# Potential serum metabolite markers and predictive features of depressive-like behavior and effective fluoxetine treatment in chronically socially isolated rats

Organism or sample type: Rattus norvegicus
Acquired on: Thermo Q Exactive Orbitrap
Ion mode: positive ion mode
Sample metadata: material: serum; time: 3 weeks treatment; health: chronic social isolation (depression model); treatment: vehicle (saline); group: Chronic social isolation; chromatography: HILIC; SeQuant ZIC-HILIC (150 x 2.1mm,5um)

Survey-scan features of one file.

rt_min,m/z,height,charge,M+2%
1.39,154.0858,1.3e5,-,-
1.39,60.5178,1.3e5,-,-
1.39,183.0381,1.2e5,-,-
1.39,282.1687,1.1e5,-,-
1.39,267.1706,9.1e4,-,-
1.39,264.0776,9.1e4,-,-
1.39,139.0305,7.9e4,-,-
1.45,239.1386,6.5e5,-,-
1.45,151.0962,5.7e5,-,-
1.45,184.0965,4.4e5,-,-
1.45,168.1227,3.6e5,-,-
1.45,134.0961,2.7e5,-,-
1.50,297.1436,1.1e6,-,-
1.50,226.1431,8.5e5,-,-
1.50,146.9800,8.2e5,-,-
1.50,61.0398,3.5e5,-,-
1.50,214.1068,2.1e5,-,-
1.50,235.1071,2.0e5,-,-
1.50,388.2679,9.4e4,-,-
1.50,237.1228,9.0e4,-,-
1.50,251.1846,8.5e4,-,-
1.55,130.0648,1.4e6,-,-
1.55,344.2266,1.2e6,-,-
1.55,201.1016,1.1e6,-,-
1.55,60.0445,9.9e5,-,-
1.55,146.0807,9.9e5,-,-
1.55,196.0963,8.9e5,-,-
1.55,89.0707,8.3e5,-,-
1.55,186.1119,7.3e5,-,-
1.55,158.0807,6.0e5,-,-
1.55,172.0963,5.5e5,-,-
1.55,152.0701,3.9e5,-,-
1.55,136.0753,3.6e5,-,-
1.55,212.1275,3.0e5,-,-
1.55,198.1120,3.0e5,-,-
1.55,112.0754,3.0e5,-,-
1.55,299.1378,2.7e5,-,-
1.55,125.0706,2.6e5,-,-
1.55,255.1118,2.6e5,-,-
1.55,124.0753,2.6e5,-,-
1.55,155.0810,2.4e5,-,-
1.55,130.0496,2.2e5,-,-
1.55,101.0707,2.2e5,-,-
1.55,160.0964,2.2e5,-,-
1.55,80.0493,2.2e5,-,-
1.55,181.0966,2.1e5,-,-
1.55,144.1015,2.1e5,-,-
1.55,251.1382,1.9e5,-,-
1.55,128.0702,1.8e5,-,-
1.55,79.0411,1.7e5,-,-
1.55,142.0859,1.6e5,-,-
1.55,227.1385,1.5e5,-,-
1.55,110.0598,1.5e5,-,-
1.55,148.0753,1.3e5,-,-
1.55,182.0808,1.2e5,-,-
1.55,144.0652,1.2e5,-,-
1.55,140.0702,1.1e5,-,-
1.55,216.1226,1.0e5,-,-
1.55,132.0802,9.5e4,-,-
1.55,125.0958,9.0e4,-,-
1.55,83.0516,8.8e4,-,-
1.55,261.1225,8.4e4,-,-
1.55,121.0645,5.1e4,-,-
1.61,206.1383,1.5e6,-,-
1.61,251.0842,1.3e6,-,-
1.61,388.2530,7.1e5,-,-
1.61,132.0653,7.0e5,-,-
1.61,208.1328,4.7e5,-,-
1.61,169.0967,3.4e5,-,-
1.61,141.0656,2.9e5,-,-
1.61,213.1229,2.5e5,-,-
1.61,188.0702,1.7e5,-,-
1.61,225.1228,1.7e5,-,-
1.61,301.1173,1.1e5,-,-
1.61,76.0392,7.8e4,-,-
1.61,136.0213,2.6e4,-,-
1.66,83.0576,6.6e5,-,-
1.66,104.0703,6.1e5,-,-
1.66,128.1067,2.0e5,-,-
1.66,174.1121,1.6e5,-,-
1.66,114.0548,1.2e5,-,-
1.66,141.1132,3.9e4,-,-
1.72,432.2790,7.1e5,-,-
1.72,84.0572,6.9e5,-,-
1.72,83.0581,5.7e5,-,-
1.72,177.1018,2.9e5,-,-
1.72,195.1123,1.9e5,-,-
1.72,264.1142,1.7e5,-,-
1.72,139.0494,1.0e5,-,-
1.72,66.0338,9.4e4,-,-
1.72,207.1487,8.2e4,-,-
1.72,141.1019,7.6e4,-,-
1.77,202.1068,5.4e5,-,-
1.77,149.1070,4.5e5,-,-
1.77,184.0963,2.8e5,-,-
1.77,102.0660,1.5e5,-,-
1.77,83.0652,8.7e4,-,-
1.77,82.0416,5.5e4,-,-
1.77,117.0738,4.8e4,-,-
1.83,108.0441,1.5e6,-,-
1.83,205.1331,7.1e5,-,-
1.83,64.0158,2.7e5,-,-
1.83,516.2996,1.8e5,-,-
1.83,110.0199,6.2e4,-,-
1.88,129.0651,9.0e4,-,-
1.94,130.0648,6.8e5,-,-
1.94,475.3336,5.6e5,-,-
1.94,166.0487,3.8e5,-,-
1.94,127.0498,3.0e5,-,-
1.94,67.0416,2.7e5,-,-
1.99,105.0421,3.5e5,-,-
1.99,224.1194,2.7e5,-,-
1.99,226.0616,2.3e5,-,-
1.99,207.0408,1.5e5,-,-
1.99,156.0804,9.8e4,-,-
1.99,224.0396,9.7e4,-,-
1.99,236.0829,8.5e4,-,-
1.99,65.0380,6.1e4,-,-
1.99,67.0531,4.8e4,-,-
2.05,126.0910,1.1e6,-,-
2.05,207.0487,1.0e6,-,-
2.05,408.2035,9.1e5,-,-
2.05,224.0652,6.9e5,-,-
2.05,154.0773,6.5e5,-,-
2.05,221.1098,6.4e5,-,-
2.05,224.1046,3.6e5,-,-
2.05,342.3354,3.6e5,-,-
2.05,172.0878,3.4e5,-,-
2.05,652.4744,3.0e5,-,-
2.05,410.2003,2.9e5,-,-
2.05,125.0203,2.5e5,-,-
2.05,143.1176,2.2e5,-,-
2.05,101.0373,2.0e5,-,-
2.05,89.0378,1.5e5,-,-
2.05,221.1281,1.5e5,-,-
2.05,370.3665,1.4e5,-,-
2.05,154.0228,1.0e5,-,-
2.05,118.1224,9.6e4,-,-
2.05,85.0669,9.2e4,-,-
2.05,149.0145,8.7e4,-,-
2.05,106.0649,6.7e4,-,-
2.05,226.0419,6.6e4,-,-
2.05,102.0452,5.5e4,-,-
2.10,153.0694,1.1e6,1,-
2.10,248.0830,1.1e6,1,34
2.10,141.0098,1.1e6,1,33
2.10,129.0695,1.0e6,1,-
2.10,138.9942,9.9e5,-,-
2.10,140.0258,9.5e5,1,31
2.10,115.0538,9.3e5,1,-
2.10,447.1585,8.4e5,1,70
2.10,227.0775,7.7e5,-,-
2.10,143.0852,5.6e5,-,-
2.10,520.3309,5.4e5,-,-
2.10,168.0803,5.1e5,-,-
2.10,226.0651,5.0e5,-,-
2.10,225.0747,4.9e5,-,-
2.10,144.0930,4.5e5,-,-
2.10,116.0616,4.1e5,-,-
2.10,140.9912,4.0e5,-,-
2.10,178.0414,3.4e5,-,-
2.10,152.0257,3.3e5,-,-
2.10,209.0434,3.2e5,-,-
2.10,130.0774,3.2e5,-,-
2.10,182.0362,2.7e5,-,-
2.10,114.0102,2.3e5,-,-
2.10,137.0143,2.1e5,-,-
2.10,170.0960,1.5e5,-,-
2.10,167.0386,1.5e5,-,-
2.10,98.9993,1.3e5,-,-
2.10,77.0376,1.3e5,-,-
2.10,138.0095,1.3e5,-,-
2.10,223.0750,1.3e5,-,-
2.10,171.0799,1.3e5,-,-
2.10,451.1527,1.2e5,-,-
2.10,91.9496,1.2e5,-,-
2.10,116.0073,1.1e5,-,-
2.10,184.0333,1.1e5,-,-
2.10,63.0223,1.1e5,-,-
2.10,127.0532,1.1e5,-,-
2.10,143.0725,9.7e4,-,-
2.10,91.0531,8.4e4,-,-
2.10,542.8234,8.3e4,-,-
2.15,207.0649,5.8e5,-,-
2.15,293.1044,2.2e5,-,-
2.15,144.0565,2.0e5,-,-
2.15,219.1736,1.9e5,-,-
2.15,167.0733,1.5e5,-,-
2.15,142.0648,1.4e5,-,-
2.15,125.0083,8.5e4,-,-
2.21,170.0808,2.7e5,-,-
2.21,83.0523,7.4e4,-,-
2.26,185.0917,5.1e4,-,-
2.31,564.3575,2.8e5,-,-
2.31,141.1019,1.4e5,-,-
2.31,226.1432,7.7e4,-,-
2.31,158.0809,6.7e4,-,-
2.31,114.0548,2.3e4,-,-
2.37,134.0809,2.0e5,-,-
2.37,145.0968,9.1e4,-,-
